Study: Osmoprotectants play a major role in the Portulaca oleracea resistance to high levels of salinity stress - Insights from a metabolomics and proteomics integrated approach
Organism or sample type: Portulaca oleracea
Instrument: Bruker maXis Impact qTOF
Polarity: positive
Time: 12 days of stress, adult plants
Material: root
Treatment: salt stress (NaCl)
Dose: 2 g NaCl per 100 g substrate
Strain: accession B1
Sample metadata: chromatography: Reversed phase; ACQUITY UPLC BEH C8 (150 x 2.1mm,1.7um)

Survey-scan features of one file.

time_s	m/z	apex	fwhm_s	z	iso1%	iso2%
179	517.427	1.4e3	4	-	-	-
179	463.298	1.3e3	7	-	-	-
179	470.367	1.1e3	8	-	-	-
179	1023.766	9.0e2	5	-	-	-
179	451.355	8.3e2	3	-	-	-
179	468.389	7.7e2	24	-	-	-
179	681.495	7.4e2	4	-	-	-
180	625.445	8.4e2	3	-	-	-
180	955.190	7.8e2	5	-	-	-
181	966.624	8.8e2	4	-	-	-
181	719.856	7.6e2	8	-	-	-
181	485.339	1.6e3	7	-	-	-
181	467.347	1.5e3	7	-	-	-
182	438.344	9.2e2	5	-	-	-
182	466.318	1.6e3	8	-	-	-
182	868.124	7.4e2	8	-	-	-
183	1521.971	1.1e3	14	-	-	-
183	360.324	9.0e2	4	-	-	-
183	700.845	7.9e2	5	-	-	-
183	629.434	7.9e2	5	-	-	-
183	461.362	7.7e2	4	-	-	-
183	561.450	7.3e2	9	-	-	-
184	839.101	1.0e3	32	-	-	-
184	489.809	9.1e2	7	-	-	-
184	495.834	8.5e2	8	-	-	-
184	313.273	8.2e2	3	-	-	-
184	373.934	8.2e2	9	-	-	-
184	1222.991	8.0e2	3	-	-	-
185	345.134	9.7e2	13	-	-	-
185	453.785	8.0e2	6	-	-	-
185	378.901	8.0e2	7	-	-	-
185	438.380	9.6e2	12	-	-	-
185	925.662	8.6e2	34	-	-	-
186	388.255	1.2e3	103	-	-	-
186	471.796	1.1e3	43	-	-	-
186	362.868	9.5e2	3	-	-	-
186	784.487	9.1e2	6	-	-	-
186	758.885	8.9e2	35	-	-	-
186	523.863	8.1e2	3	-	-	-
186	299.873	8.6e2	9	-	-	-
